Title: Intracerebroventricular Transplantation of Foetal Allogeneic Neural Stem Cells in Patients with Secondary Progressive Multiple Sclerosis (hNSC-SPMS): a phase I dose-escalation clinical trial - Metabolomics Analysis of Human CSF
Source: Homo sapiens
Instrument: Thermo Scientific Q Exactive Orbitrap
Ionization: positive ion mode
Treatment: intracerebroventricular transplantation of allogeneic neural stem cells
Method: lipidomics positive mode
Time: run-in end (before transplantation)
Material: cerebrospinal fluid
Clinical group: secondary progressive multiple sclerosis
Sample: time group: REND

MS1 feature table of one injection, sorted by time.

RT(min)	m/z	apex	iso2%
2.00	425.1095	2.7e5	-
2.00	491.1252	2.6e5	-
2.00	605.1780	2.3e5	-
2.00	326.9651	2.2e5	-
2.00	449.0966	2.0e5	-
2.00	471.0600	1.9e5	-
2.00	507.1564	1.7e5	-
2.00	344.9767	1.3e5	-
2.00	433.0472	1.3e5	-
2.00	419.0849	1.2e5	-
2.00	616.1206	1.1e5	-
2.00	218.1749	5.7e4	-
2.02	589.3277	2.4e5	-
2.02	531.2742	1.5e5	-
2.02	395.2251	9.6e4	-
2.02	596.1363	7.5e4	-
2.02	651.1000	6.1e4	-
2.04	485.2725	7.0e4	-
2.06	653.1203	1.6e5	-
2.08	563.0899	2.0e5	-
2.08	452.3944	1.1e5	-
2.08	776.2319	7.7e4	-
2.10	387.3100	2.6e5	-
2.10	297.2782	5.3e4	-
2.12	697.3615	2.5e5	-
2.12	336.3262	9.6e4	-
2.12	146.1538	5.7e4	-
2.12	223.1440	4.8e4	-
2.14	581.1144	3.0e5	34
2.14	724.4086	1.9e5	-
2.14	819.2367	1.5e5	-
2.14	342.0547	9.3e4	-
2.16	572.1851	3.0e5	-
2.16	449.3366	2.8e5	-
2.16	612.2168	2.4e5	-
2.16	551.1661	2.0e5	-
2.16	778.2095	1.8e5	-
2.16	371.9018	1.4e5	-
2.16	780.2097	1.1e5	-
2.16	507.0835	1.1e5	-
